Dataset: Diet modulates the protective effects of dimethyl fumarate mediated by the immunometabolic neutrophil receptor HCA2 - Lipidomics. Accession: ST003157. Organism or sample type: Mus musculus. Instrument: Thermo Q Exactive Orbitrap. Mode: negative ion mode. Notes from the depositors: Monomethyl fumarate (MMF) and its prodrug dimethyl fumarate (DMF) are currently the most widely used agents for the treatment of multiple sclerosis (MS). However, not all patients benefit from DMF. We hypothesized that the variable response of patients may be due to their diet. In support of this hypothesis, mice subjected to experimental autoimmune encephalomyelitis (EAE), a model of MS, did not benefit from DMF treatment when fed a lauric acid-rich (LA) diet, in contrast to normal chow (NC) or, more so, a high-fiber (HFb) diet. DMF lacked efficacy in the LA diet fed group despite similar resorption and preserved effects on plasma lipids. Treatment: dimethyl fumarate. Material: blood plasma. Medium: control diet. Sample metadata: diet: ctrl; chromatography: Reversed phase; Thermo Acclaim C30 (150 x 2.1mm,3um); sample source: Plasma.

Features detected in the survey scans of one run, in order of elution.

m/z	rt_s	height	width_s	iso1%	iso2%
979.639	830	5.0e5	20	57	17
1047.627	830	3.8e5	18	52	17
780.639	830	3.7e5	12	53	13
1115.614	830	2.4e5	20	58	21
754.578	830	2.3e5	14	54	13
1537.383	830	2.0e5	9	44	-
1503.388	830	2.0e5	9	48	-
1183.602	830	1.7e5	20	58	17
1503.889	830	1.6e5	9	-	-
1251.589	830	1.2e5	22	76	20
1570.876	830	1.0e5	9	143	-
892.924	830	7.9e4	13	92	-
894.627	830	7.8e4	10	-	-
636.596	830	7.6e4	14	-	-
1387.873	830	7.5e4	11	55	-
1319.577	830	7.3e4	22	77	-
1469.704	830	7.0e4	11	-	-
1510.902	830	6.9e4	10	78	-
1522.809	830	6.6e4	11	-	-
817.618	830	6.3e4	12	64	-
822.567	830	4.9e4	11	-	-
682.601	830	4.7e4	11	-	-
1292.757	830	4.7e4	9	-	-
2283.509	830	4.6e4	10	-	-
1595.843	830	4.6e4	9	81	-
1224.768	830	4.3e4	9	-	-
762.568	830	4.3e4	22	-	-
1156.782	830	3.8e4	9	-	-
893.641	830	3.7e4	18	-	-
2267.541	830	3.7e4	9	171	-
1553.870	830	3.7e4	9	-	-
367.476	830	3.7e4	11	-	-
1672.857	833	3.8e5	15	88	46
610.581	833	3.3e5	13	38	-
878.653	833	2.7e5	11	51	37
956.669	833	2.5e5	13	65	19
656.586	833	2.2e5	13	38	-
1008.721	833	2.1e5	17	52	-
1469.394	833	1.9e5	9	49	-
905.672	833	1.6e5	11	50	-
1740.845	833	1.6e5	15	81	47
1605.370	833	1.3e5	9	58	-
925.667	833	1.2e5	25	47	-
932.708	833	1.1e5	11	70	-
960.912	833	1.0e5	15	63	-
926.918	833	9.4e4	15	85	-
1550.895	833	9.2e4	13	87	39
962.719	833	8.6e4	11	60	-
1808.834	833	8.3e4	13	81	48
993.654	833	7.7e4	25	57	-
1024.659	833	7.4e4	11	46	-
1061.641	833	6.4e4	22	58	-
1618.888	833	6.3e4	13	93	-
1136.860	833	6.2e4	6	-	-
1707.350	833	5.5e4	11	-	-
735.504	833	5.3e4	80	-	-
1028.899	833	5.2e4	11	83	-
673.576	833	5.2e4	11	-	-
1129.630	833	5.1e4	32	62	-
1686.878	833	4.8e4	13	80	-
1707.857	833	4.5e4	9	-	-
665.506	833	4.5e4	83	-	-
1876.822	833	4.4e4	11	86	-
1662.825	833	4.3e4	13	87	-
1326.749	833	4.3e4	9	-	-
1105.581	833	4.2e4	14	-	-
367.225	833	4.2e4	11	-	-
1521.803	833	4.0e4	13	-	-
1526.848	833	3.9e4	11	93	-
1621.853	833	3.7e4	9	-	-
1638.862	833	3.7e4	9	231	-
857.679	835	4.0e5	25	45	12
1452.899	835	1.3e5	12	88	40
1076.709	835	6.1e4	14	55	-
994.905	835	5.5e4	15	108	-
646.557	835	5.5e4	11	-	-
1197.618	835	5.0e4	19	-	-
698.516	835	4.5e4	9	-	-
1265.605	835	4.3e4	19	-	-
1219.809	836	1.0e5	12	64	-
1173.805	836	5.1e4	9	79	-
624.560	836	3.9e4	7	-	-
828.597	841	6.7e5	13	54	-
820.612	841	2.7e5	20	55	18
846.568	841	2.6e5	13	50	15
788.585	841	1.9e5	16	45	23
1500.921	841	1.7e5	12	78	38
849.675	841	1.7e5	13	52	16
896.585	841	1.4e5	13	63	-
1050.531	841	9.2e4	12	48	23
964.572	841	8.8e4	12	50	-
790.544	841	7.6e4	12	47	-
1032.560	841	5.9e4	12	72	-
1186.507	841	4.9e4	12	59	-
1100.548	841	4.7e4	12	69	64
986.653	841	4.6e4	18	50	-
770.575	842	1.9e5	14	50	-
918.664	842	1.6e5	18	51	-
873.677	842	1.4e5	16	54	-
914.556	842	1.4e5	13	54	21
982.544	842	1.2e5	13	54	18
740.564	842	7.3e4	12	47	-
865.620	842	6.2e4	16	-	-
1118.518	842	6.0e4	13	57	28
888.600	842	4.0e4	16	49	-
870.651	842	3.8e4	17	-	-
1254.491	842	3.7e4	10	-	-
766.579	844	3.5e5	14	47	12
1265.816	844	1.0e5	14	77	-
1157.589	844	6.1e4	18	-	-
902.557	844	3.7e4	10	-	-
816.661	846	7.0e5	12	-	-
862.669	846	4.1e5	12	47	15
757.626	846	1.6e5	21	50	14
852.637	846	1.4e5	10	40	36
953.625	846	1.4e5	23	55	17
930.657	846	1.3e5	12	50	-
1021.613	846	1.1e5	18	55	19
1089.601	846	7.8e4	21	55	-
834.568	846	6.5e4	14	54	-
1225.578	846	4.7e4	20	60	-
998.645	846	4.5e4	12	-	-
885.639	848	2.4e5	25	48	16
662.612	848	9.7e4	13	46	-
708.618	848	7.4e4	13	44	-
1178.784	848	4.8e4	10	87	-
1186.565	850	4.6e4	19	54	-
938.555	853	5.7e5	12	56	-
1006.543	853	4.5e5	12	56	22
1074.530	853	3.2e5	12	62	20
812.585	853	3.0e5	15	53	-
1142.517	853	2.4e5	12	55	-
869.680	853	2.0e5	16	57	19
1210.505	853	1.6e5	12	62	25
914.616	853	1.4e5	23	52	13
1278.491	853	1.3e5	15	58	26
1346.478	853	1.0e5	12	61	25
1193.794	853	1.0e5	11	57	34
982.603	853	9.1e4	21	54	-
1050.591	853	7.8e4	21	54	-
786.605	853	7.0e4	23	37	-
860.539	853	6.9e4	12	49	38
1414.468	853	6.0e4	15	62	-
996.514	853	5.7e4	12	62	52
928.527	853	5.5e4	11	60	49
880.572	853	5.4e4	15	73	-
1064.501	853	5.1e4	11	56	49
948.510	853	5.1e4	11	43	-
1156.534	853	4.8e4	11	-	-
887.558	853	4.8e4	12	65	-
937.674	853	4.6e4	16	72	-
1147.787	853	4.4e4	13	78	-
1016.498	853	4.0e4	11	-	-
1254.554	853	3.6e4	19	90	-
1132.489	853	3.6e4	13	70	52
906.588	854	2.8e5	13	54	20
884.644	854	2.3e5	23	-	-
1042.564	854	1.2e5	15	58	26
1028.624	854	1.1e5	20	57	-
1118.579	854	7.0e4	19	46	-
1178.542	854	6.7e4	13	54	-
1164.599	854	5.4e4	22	68	-
1200.474	854	4.4e4	11	-	-
1482.456	854	4.4e4	16	75	-
1300.574	854	3.7e4	17	72	-
840.661	857	5.7e5	12	52	16
910.659	857	3.9e5	22	-	-
794.655	857	2.7e5	12	46	13
960.636	857	1.6e5	22	63	-
974.576	857	1.6e5	15	50	20
875.691	857	1.2e5	17	-	-
908.648	857	1.0e5	17	54	-
830.633	857	9.8e4	11	-	-
1110.552	857	8.5e4	13	63	-
1096.611	857	7.7e4	20	63	20
978.647	857	7.6e4	17	-	-
1046.635	857	5.1e4	17	-	-
1246.527	857	5.1e4	13	47	-
1232.585	857	4.4e4	20	70	-
854.676	859	6.5e4	15	-	-
826.682	861	4.8e5	13	55	15
1225.820	861	1.7e5	13	73	32
940.675	861	1.6e5	13	57	18
1179.815	861	1.1e5	11	63	27
889.678	861	1.0e5	13	46	-
864.659	861	7.8e4	16	53	-
1008.663	861	4.7e4	8	63	-
944.679	863	9.3e4	19	43	-
806.879	863	5.9e4	23	-	-
646.859	863	5.9e4	39	-	-
841.616	863	5.6e4	20	-	-
1293.808	863	5.6e4	11	59	-
714.847	863	5.3e4	38	-	-
510.883	863	4.6e4	77	-	-
892.458	863	4.2e4	80	-	-
782.835	863	4.1e4	30	-	-
698.876	863	4.0e4	20	-	-
564.938	863	3.9e4	26	-	-
514.895	863	3.7e4	27	-	-
866.632	865	6.4e5	20	56	-
848.583	865	4.2e5	15	46	9
588.900	865	3.9e5	27	11	-
520.912	865	2.9e5	41	12	-
656.888	865	2.4e5	27	12	-
655.338	865	2.3e5	13	45	70
916.571	865	2.2e5	15	46	16
984.558	865	2.0e5	13	47	-
724.876	865	1.9e5	26	-	-
742.579	865	1.8e5	13	41	-
602.916	865	1.7e5	30	-	-
702.547	865	1.3e5	15	45	-
452.924	865	1.2e5	39	-	-
1052.546	865	1.2e5	15	66	-
1120.533	865	1.2e5	9	48	-
534.928	865	1.1e5	41	-	-
679.382	865	1.1e5	9	-	-
792.863	865	1.1e5	26	-	-
670.904	865	9.8e4	39	-	-
710.365	865	9.6e4	9	-	-
311.203	865	8.8e4	18	-	-
311.169	865	8.8e4	24	-	-
934.620	865	8.7e4	17	60	-
738.891	865	8.6e4	21	-	-
378.154	865	8.5e4	21	37	-
1188.519	865	8.0e4	19	66	-
316.948	865	7.7e4	26	-	-
860.851	865	7.5e4	21	-	-
315.042	865	6.6e4	94	-	-
663.372	865	6.4e4	9	-	-
578.871	865	6.2e4	47	-	-
1256.506	865	5.5e4	19	-	-
384.936	865	5.3e4	26	-	-
632.927	865	5.2e4	21	-	-
565.441	865	5.0e4	9	-	-
700.914	865	4.3e4	18	-	-
1324.492	865	4.2e4	19	75	-
582.883	865	4.1e4	30	-	-
874.867	865	3.9e4	21	-	-
792.616	868	4.1e5	22	50	12
720.394	868	2.1e5	9	-	-
734.446	868	1.5e5	13	47	-
689.411	868	1.5e5	9	42	-
498.786	868	7.2e4	12	-	-
512.801	868	6.6e4	12	-	-
896.640	868	6.6e4	14	52	-
732.594	868	6.3e4	19	47	-
394.891	868	5.9e4	23	-	-
692.386	868	5.5e4	9	-	-
860.603	868	4.5e4	16	48	87
466.940	868	4.4e4	26	-	-
883.631	868	3.9e4	13	-	-
828.578	868	3.7e4	21	-	-
810.566	868	3.6e4	13	-	-
598.856	868	3.6e4	39	-	-
911.652	871	7.2e5	20	48	16
766.542	871	5.4e5	15	43	12
783.640	871	4.7e5	19	44	13
984.710	871	4.7e5	12	66	17
814.644	871	4.4e5	17	48	15
801.669	871	3.3e5	12	29	-
768.639	871	2.6e5	14	44	-
1115.613	871	2.2e5	15	59	-
836.642	871	2.0e5	15	52	46
1183.601	871	1.7e5	15	57	24
774.417	871	1.4e5	9	-	-
1251.586	871	1.3e5	15	61	22
680.622	871	1.2e5	12	-	-
1319.575	871	1.0e5	17	66	-
755.581	871	8.6e4	14	-	-
1387.562	871	8.3e4	15	-	-
1188.672	871	6.3e4	12	-	-
1455.550	871	5.0e4	19	61	-
1523.537	871	4.9e4	21	-	-
979.639	874	3.8e5	19	57	18
1047.626	874	2.9e5	19	56	19
914.658	874	1.9e5	15	-	-
796.551	874	1.7e5	12	49	-
1052.697	874	1.5e5	12	66	-
1470.906	874	1.2e5	17	74	-
1508.924	874	1.1e5	12	83	-
656.513	874	9.7e4	12	-	-
864.537	874	8.4e4	12	-	-
932.526	874	8.0e4	12	-	-
1000.516	874	6.4e4	12	-	-
1121.687	874	3.9e4	12	-	-
940.569	877	7.1e5	12	56	-
814.600	877	6.4e5	15	47	-
1008.557	877	5.9e5	12	54	-
1076.544	877	4.2e5	12	58	-
1144.531	877	3.1e5	12	-	-
1016.729	877	2.4e5	12	-	-
1212.519	877	2.2e5	12	-	-
734.500	877	1.3e5	91	-	-
1416.479	877	8.5e4	9	-	-
962.649	877	8.0e4	20	-	-
886.619	877	7.8e4	15	-	-
1030.637	877	6.4e4	9	-	-
1068.504	877	5.8e4	12	-	-
1022.589	877	4.8e4	12	-	-
818.630	880	5.7e5	26	54	12
894.661	883	5.2e5	26	52	-
914.553	883	4.4e5	13	-	-
1333.587	883	4.0e5	29	-	-
982.538	883	3.7e5	10	-	-
1146.613	883	1.7e5	26	-	-
1198.617	886	5.5e5	26	38	-
666.512	886	5.4e5	164	47	-
824.663	886	5.4e5	13	48	-
2010.284	886	5.0e5	17	98	62
1007.665	886	4.5e5	20	57	19
983.620	886	4.0e5	20	-	-
1071.592	886	3.2e5	23	51	-
2180.165	886	3.1e5	10	-	-
842.629	886	2.7e5	13	-	-
1017.620	886	2.5e5	17	-	-
936.631	886	2.4e5	17	56	-
872.640	886	2.2e5	13	47	-
1143.640	886	2.2e5	26	-	-
1681.322	886	2.2e5	10	120	-
1051.608	886	2.1e5	26	-	-
1156.671	886	1.7e5	17	75	-
1025.592	886	1.6e5	34	-	-
1053.611	886	1.5e5	32	-	-
1956.307	886	1.4e5	14	-	-
1909.312	886	1.4e5	10	-	-
915.635	887	6.4e5	20	52	44
2618.985	887	5.9e5	14	181	-
2686.973	887	4.8e5	14	148	-
798.598	887	2.9e5	10	-	-
2754.956	887	2.8e5	14	195	-
2823.941	887	2.5e5	14	113	-
704.561	887	2.5e5	10	-	-
1010.638	887	2.4e5	23	40	-
1820.333	887	2.3e5	14	94	-
969.689	887	2.1e5	17	-	-
1037.678	887	2.0e5	17	-	-
1864.284	887	1.9e5	14	-	-
1684.355	887	1.9e5	11	-	-
1752.350	887	1.8e5	10	-	-
1889.333	887	1.8e5	14	-	-
865.642	887	1.7e5	11	-	-
1273.273	887	1.7e5	14	-	-
1932.269	887	1.7e5	17	85	56
1105.853	887	1.6e5	14	-	-
1123.609	887	1.6e5	20	-	-
1055.622	887	1.6e5	20	67	-
1869.297	887	1.5e5	14	-	-
971.655	887	1.5e5	14	-	-
941.637	887	1.4e5	14	-	-
1661.329	887	1.4e5	10	122	-
1688.348	887	1.3e5	11	-	-
1009.625	887	1.1e5	17	-	-
2636.985	887	8.8e4	17	-	-
1003.606	890	6.4e5	20	62	32
742.540	890	6.4e5	11	37	-
874.666	890	6.1e5	17	57	-
1645.118	890	5.6e5	11	136	-
361.163	890	5.2e5	32	25	-
1610.620	890	4.8e5	11	153	-
1204.786	890	4.6e5	11	87	-
960.705	890	4.1e5	11	-	-
857.787	890	3.5e5	14	-	-
293.176	890	3.1e5	32	-	-
2079.276	890	2.9e5	17	-	-
987.633	890	2.8e5	17	51	-
942.654	890	2.7e5	20	66	-
2363.563	890	2.5e5	11	152	-
1678.608	890	2.4e5	11	202	-
2119.436	890	2.2e5	11	-	-
957.605	890	2.2e5	36	-	-
1747.097	890	2.0e5	13	-	-
1078.623	890	1.5e5	26	-	-
1797.305	890	1.5e5	17	-	-
1885.273	890	1.5e5	14	109	-
1817.289	890	1.3e5	14	124	-
803.566	890	8.3e4	110	-	-
840.659	893	6.6e5	14	60	-
2295.568	893	6.2e5	14	150	-
664.590	893	4.6e5	12	-	-
920.676	893	3.7e5	17	52	-
618.583	893	3.7e5	12	-	-
1272.775	893	3.5e5	13	-	-
1238.274	893	3.5e5	13	115	-
1618.877	893	3.5e5	16	91	65
1713.104	893	2.8e5	11	75	-
1466.909	893	2.7e5	12	-	-
696.615	893	2.1e5	17	-	-
650.610	893	2.0e5	19	-	-
985.623	893	1.9e5	23	-	-
798.564	893	1.9e5	16	-	-
1139.579	893	1.8e5	29	-	-
1306.766	893	1.6e5	13	79	-
1728.314	893	1.3e5	14	147	-
1892.299	893	1.2e5	17	-	-
1265.599	897	5.6e5	26	54	-
1119.594	897	2.0e5	26	-	-
1187.583	897	1.1e5	34	-	-
902.611	900	4.0e5	21	61	-
928.627	900	2.5e5	20	43	-
802.563	900	1.7e5	110	-	-
